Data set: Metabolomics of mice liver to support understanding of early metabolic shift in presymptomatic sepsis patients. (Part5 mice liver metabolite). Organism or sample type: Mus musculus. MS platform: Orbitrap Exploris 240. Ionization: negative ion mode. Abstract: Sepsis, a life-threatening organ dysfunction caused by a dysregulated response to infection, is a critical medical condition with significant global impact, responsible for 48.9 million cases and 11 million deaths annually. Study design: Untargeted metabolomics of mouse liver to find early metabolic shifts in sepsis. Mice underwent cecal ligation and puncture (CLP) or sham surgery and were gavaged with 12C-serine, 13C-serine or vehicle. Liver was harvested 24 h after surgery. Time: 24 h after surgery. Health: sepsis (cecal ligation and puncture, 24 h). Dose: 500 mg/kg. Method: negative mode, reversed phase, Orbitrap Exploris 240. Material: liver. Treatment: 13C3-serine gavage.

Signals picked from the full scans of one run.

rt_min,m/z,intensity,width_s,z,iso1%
0.09,135.902,1.2e6,5,-,-
0.13,125.873,1.0e6,10,-,-
0.13,205.840,3.4e5,8,-,-
0.14,215.868,1.1e6,10,1,2
0.14,127.870,6.4e5,10,-,-
0.15,211.918,6.2e5,13,1,4
0.17,135.902,1.6e6,8,-,-
0.18,221.947,1.0e6,17,-,-
0.19,177.957,5.1e5,16,-,-
0.24,231.932,6.8e5,52,-,-
0.24,187.942,5.4e5,53,-,-
0.25,146.939,2.9e6,12,1,2
0.25,190.928,1.7e6,12,1,3
0.25,102.949,9.4e5,11,1,2
0.25,336.859,8.1e5,8,1,9
0.25,98.907,4.1e5,10,-,-
0.25,180.900,3.8e5,14,-,-
0.30,132.868,1.6e6,22,-,-
0.30,155.874,8.1e5,23,-,-
0.30,136.863,5.2e5,16,-,-
0.30,157.872,5.1e5,23,-,-
0.31,198.936,9.2e5,51,-,-
0.33,134.865,1.4e6,16,-,-
0.38,135.902,1.5e6,8,-,-
0.39,125.873,9.1e5,6,1,3
0.44,135.902,2.1e6,11,-,-
0.56,125.873,1.4e6,11,-,-
0.61,135.902,2.1e6,3,-,-
0.61,215.868,2.0e6,38,-,-
0.61,125.873,1.7e6,14,-,-
0.61,217.866,1.3e6,38,-,-
0.61,127.870,1.1e6,38,-,-
0.61,197.902,7.1e5,44,-,-
0.61,205.840,5.1e5,35,-,-
0.61,100.934,3.5e5,3,-,-
0.64,102.949,3.3e5,12,-,-
0.75,102.949,3.6e5,8,1,4
0.80,225.897,2.3e6,44,1,4
0.80,135.902,2.0e6,11,1,1
0.82,68.996,3.4e5,3,-,-
0.85,135.902,1.8e6,5,1,1
0.85,125.873,1.5e6,5,-,-
0.91,102.949,4.0e5,3,1,3
0.92,112.986,6.5e5,53,-,-
0.92,68.996,3.7e5,7,-,-
0.94,135.902,1.8e6,8,-,-
0.94,125.873,1.2e6,6,1,3
0.94,207.837,5.5e5,35,-,-
0.95,102.949,3.3e5,4,-,-
1.01,174.956,3.8e6,3,1,3
1.01,158.979,3.8e6,3,1,11
1.01,235.926,3.0e6,56,1,4
1.01,145.931,2.6e6,58,-,-
1.01,130.984,1.7e6,3,1,12
1.01,272.959,1.5e6,3,1,30
1.01,207.931,1.2e6,53,1,3
1.01,146.961,8.4e5,3,-,-
1.01,288.937,6.5e5,3,1,13
1.01,304.871,4.9e5,4,1,18
1.01,114.989,4.3e5,3,1,13
1.01,302.874,4.0e5,4,-,-
1.03,170.833,4.7e5,4,-,-
1.06,68.996,6.6e5,7,-,-
1.07,178.880,8.0e5,2,-,-
1.07,213.086,5.8e5,2,-,-
1.08,112.986,9.9e6,3,1,2
1.08,96.970,8.9e6,3,-,-
1.08,128.960,4.0e6,3,-,-
1.08,164.957,1.8e6,3,-,-
1.08,78.959,1.7e6,3,-,-
1.08,264.934,1.5e6,3,-,-
1.08,286.874,1.1e6,3,-,-
1.08,270.900,9.9e5,3,-,-
1.08,180.931,9.1e5,3,-,-
1.08,248.960,8.5e5,3,-,-
1.08,180.973,7.6e5,3,-,-
1.08,196.947,7.3e5,3,-,-
1.08,254.926,3.4e5,3,-,-
1.09,155.874,1.4e6,2,-,-
1.09,157.872,1.0e6,2,-,-
1.10,102.957,4.1e5,2,-,-
1.10,259.022,3.9e5,5,-,-
1.11,197.808,6.6e7,2,1,2
1.11,195.811,5.4e7,2,1,2
1.11,160.842,9.4e6,5,1,2
1.11,201.802,6.4e6,2,-,-
1.11,164.836,3.5e6,5,1,3
1.11,193.816,3.2e6,2,-,-
1.11,158.847,5.2e5,5,-,-
1.13,205.840,2.1e6,3,-,-
1.13,207.837,2.0e6,3,-,-
1.13,132.030,1.7e6,3,-,-
1.13,202.079,1.3e6,4,1,13
1.13,104.035,8.6e5,3,-,-
1.13,163.847,7.8e5,3,-,-
1.13,161.850,6.9e5,3,-,-
1.13,209.834,6.8e5,3,-,-
1.13,286.978,5.8e5,2,-,-
1.13,125.873,5.5e5,3,-,-
1.13,271.004,3.7e5,3,-,-
